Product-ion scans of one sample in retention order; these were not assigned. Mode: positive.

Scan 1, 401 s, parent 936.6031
strong (>30%): 742.572
medium (5-30%): 936.605 184.074

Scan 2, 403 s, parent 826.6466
strong (>30%): 768.586 826.641
medium (5-30%): 184.074

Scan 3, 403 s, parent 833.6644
strong (>30%): 833.656 184.074
medium (5-30%): 760.581 650.520 774.512
weak (<5%): 649.528 734.548 734.583 628.535 830.957 185.079 775.590 815.656 125.002

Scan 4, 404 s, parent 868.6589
strong (>30%): 810.599
medium (5-30%): 868.649 184.074

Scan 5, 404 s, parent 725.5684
strong (>30%): 362.278 361.274 364.262 584.512 365.265
medium (5-30%): 485.284 707.516 484.284 266.284 203.180 279.270
weak (<5%): 280.273 267.288 583.507 269.227 723.213 204.183 270.229

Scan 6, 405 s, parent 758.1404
strong (>30%): 184.074
medium (5-30%): 185.076

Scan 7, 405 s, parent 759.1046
strong (>30%): 184.073
medium (5-30%): 185.076
weak (<5%): 125.001

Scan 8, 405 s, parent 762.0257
strong (>30%): 184.073
medium (5-30%): 185.076 125.000 759.146
weak (<5%): 86.098

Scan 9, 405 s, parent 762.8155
strong (>30%): 184.073 185.076 186.078
medium (5-30%): 760.148 125.000
weak (<5%): 86.098

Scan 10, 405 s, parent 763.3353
strong (>30%): 184.074 185.076 186.078
weak (<5%): 761.148 187.080 125.000

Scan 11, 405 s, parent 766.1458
strong (>30%): 625.511 184.073
medium (5-30%): 580.541 581.531 764.118 339.289 186.078 707.478
weak (<5%): 185.074 581.569 577.522 341.302 763.593 187.086 124.999

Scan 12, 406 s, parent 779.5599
strong (>30%): 779.560
medium (5-30%): 504.346 478.324 720.525
weak (<5%): 596.538 651.437 577.506 760.581 638.547 577.530 666.290 772.509 184.072 505.346 638.444 739.456 478.363 777.092 761.596 478.248 651.948 777.020

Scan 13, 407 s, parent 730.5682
strong (>30%): 589.519
medium (5-30%): 184.075

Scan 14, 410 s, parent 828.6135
strong (>30%): 828.611
medium (5-30%): 184.074 770.603

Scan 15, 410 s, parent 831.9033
strong (>30%): 810.598 811.603 184.073
medium (5-30%): 812.601 649.513 773.514
weak (<5%): 185.076 772.573

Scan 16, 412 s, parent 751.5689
strong (>30%): 362.279 361.275 610.526 390.277 391.281
medium (5-30%): 388.292 387.291 733.533 485.285 364.263 609.530 484.290
weak (<5%): 203.179 292.300 365.265 269.226 293.306 270.232 204.184

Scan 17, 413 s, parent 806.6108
strong (>30%): 786.599 184.074

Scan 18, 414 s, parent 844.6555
strong (>30%): 786.599
medium (5-30%): 844.648 184.074

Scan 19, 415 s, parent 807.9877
strong (>30%): 787.604 786.600 184.073
medium (5-30%): 788.608 749.507 185.076 625.516

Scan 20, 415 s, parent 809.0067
strong (>30%): 184.073 788.602 787.604 749.500 625.515 786.599
medium (5-30%): 789.606 750.515 603.541 626.516 185.078 146.983
weak (<5%): 790.616

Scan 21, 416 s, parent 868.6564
strong (>30%): 810.600
medium (5-30%): 868.648 184.074

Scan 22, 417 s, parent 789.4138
strong (>30%): 184.074 185.077
medium (5-30%): 186.078 787.078
weak (<5%): 187.081 125.001

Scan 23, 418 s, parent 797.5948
strong (>30%): 786.598 184.074
medium (5-30%): 749.512 787.605 625.518 185.078 608.570
weak (<5%): 789.610 628.537 603.531

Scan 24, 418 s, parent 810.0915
strong (>30%): 184.074
medium (5-30%): 807.997
weak (<5%): 125.000 808.579

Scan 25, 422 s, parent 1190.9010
strong (>30%): 786.599 808.580 787.601 809.587
medium (5-30%): 774.596 184.074 788.603 810.588 775.604
weak (<5%): 812.592 812.623

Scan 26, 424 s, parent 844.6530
strong (>30%): 786.599
medium (5-30%): 844.649 184.074

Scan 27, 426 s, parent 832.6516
strong (>30%): 774.602
medium (5-30%): 184.074 773.506 649.517
weak (<5%): 812.616

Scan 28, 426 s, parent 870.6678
strong (>30%): 812.612
medium (5-30%): 870.665 184.074

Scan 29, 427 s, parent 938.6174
strong (>30%): 744.585 938.612
medium (5-30%): 184.074 812.623
weak (<5%): 603.535

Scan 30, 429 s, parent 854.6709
strong (>30%): 796.621
medium (5-30%): 854.670 184.074

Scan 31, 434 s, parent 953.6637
strong (>30%): 759.635
medium (5-30%): 953.657 184.073

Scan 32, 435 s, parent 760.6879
strong (>30%): 184.074
medium (5-30%): 185.077 742.629 758.203
weak (<5%): 125.001

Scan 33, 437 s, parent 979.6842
strong (>30%): 785.652
medium (5-30%): 979.679 184.074

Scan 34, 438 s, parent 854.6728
strong (>30%): 796.620
medium (5-30%): 854.666 184.074

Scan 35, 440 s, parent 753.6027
strong (>30%): 362.279 361.275 612.544 392.294 393.297
medium (5-30%): 485.287 735.548 484.283 294.316 307.302 203.180 295.318
weak (<5%): 308.303 269.226 467.334 751.146 611.546

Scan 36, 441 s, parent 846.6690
strong (>30%): 788.613
medium (5-30%): 846.657 184.075

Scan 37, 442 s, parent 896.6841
strong (>30%): 838.631
medium (5-30%): 896.674 184.074

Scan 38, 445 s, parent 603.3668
strong (>30%): 603.364
medium (5-30%): 59.061 95.091 201.138

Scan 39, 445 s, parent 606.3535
strong (>30%): 279.115 280.118 336.181 335.178 272.210 223.052 550.256 271.206
medium (5-30%): 224.056 494.193 297.125 215.143 298.129 343.086 604.379 216.146 344.089 241.062 361.097 493.187 438.130 244.179

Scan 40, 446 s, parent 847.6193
strong (>30%): 789.619
medium (5-30%): 184.074 788.614

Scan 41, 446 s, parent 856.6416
strong (>30%): 856.644 798.633
medium (5-30%): 184.074
weak (<5%): 797.622 796.640

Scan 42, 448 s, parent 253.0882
strong (>30%): 195.036 116.968 59.063
medium (5-30%): 253.089 134.978
weak (<5%): 114.952

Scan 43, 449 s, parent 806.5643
strong (>30%): 806.569 184.073
weak (<5%): 665.586 623.494 185.075 747.503 748.617 803.966 804.083 444.330

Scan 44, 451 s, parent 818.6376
strong (>30%): 760.585 818.629
medium (5-30%): 184.074 759.527
weak (<5%): 633.574

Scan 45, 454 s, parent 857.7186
strong (>30%): 799.665
medium (5-30%): 184.074

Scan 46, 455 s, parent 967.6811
strong (>30%): 773.652
medium (5-30%): 967.683 184.073

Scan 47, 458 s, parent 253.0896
strong (>30%): 195.037 116.969 59.064
medium (5-30%): 253.091 134.979

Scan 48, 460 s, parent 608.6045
strong (>30%): 608.604 552.331 496.273
medium (5-30%): 59.064 440.201 495.271 573.482 309.291 384.130 414.281 573.508 555.288 591.600
weak (<5%): 439.201 439.218 495.243 440.228 383.146 311.268

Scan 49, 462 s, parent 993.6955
strong (>30%): 799.660
medium (5-30%): 993.684 933.638 184.074

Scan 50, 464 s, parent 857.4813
strong (>30%): 799.660 857.480
medium (5-30%): 195.037 184.073

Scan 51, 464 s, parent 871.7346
strong (>30%): 813.682
medium (5-30%): 184.074 871.734

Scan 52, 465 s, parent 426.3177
strong (>30%): 426.322
medium (5-30%): 162.948 264.269 417.314 222.023
weak (<5%): 180.960 404.332 307.198 417.337 184.072 118.922 86.098 417.815 81.075 402.305 401.174 374.362 71.074 136.930 166.058 67.059

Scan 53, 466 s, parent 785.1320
strong (>30%): 184.075
medium (5-30%): 644.555 782.548
weak (<5%): 185.078 760.583 759.550 725.548 125.001

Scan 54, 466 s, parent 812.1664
strong (>30%): 809.648 184.074 810.651 787.667 788.667 812.164
medium (5-30%): 776.585 750.574 751.583 652.599 777.596 626.577 752.577 628.589 653.610 627.580 626.600 653.582 627.537
weak (<5%): 185.077 627.613 753.556

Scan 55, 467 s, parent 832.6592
strong (>30%): 832.657 774.633
medium (5-30%): 184.073
weak (<5%): 630.619 612.595

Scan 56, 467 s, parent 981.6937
strong (>30%): 787.668
medium (5-30%): 981.687 184.074

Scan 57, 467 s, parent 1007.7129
strong (>30%): 813.684
medium (5-30%): 1007.709 184.073

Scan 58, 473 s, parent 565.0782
strong (>30%): 371.052
medium (5-30%): 195.037 329.005
weak (<5%): 310.998 116.969 268.947

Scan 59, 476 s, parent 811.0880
strong (>30%): 792.669 630.617 264.269 793.668
medium (5-30%): 612.607 631.622 184.074 752.589 648.631 613.609
weak (<5%): 282.282 751.575 265.273 614.625 628.599

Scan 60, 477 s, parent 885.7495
strong (>30%): 827.692
medium (5-30%): 885.740 184.074

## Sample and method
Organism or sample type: Homo sapiens
Material: fasted plasma
Clinical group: bipolar disorder (type I)
Method: positive mode QTOF
Data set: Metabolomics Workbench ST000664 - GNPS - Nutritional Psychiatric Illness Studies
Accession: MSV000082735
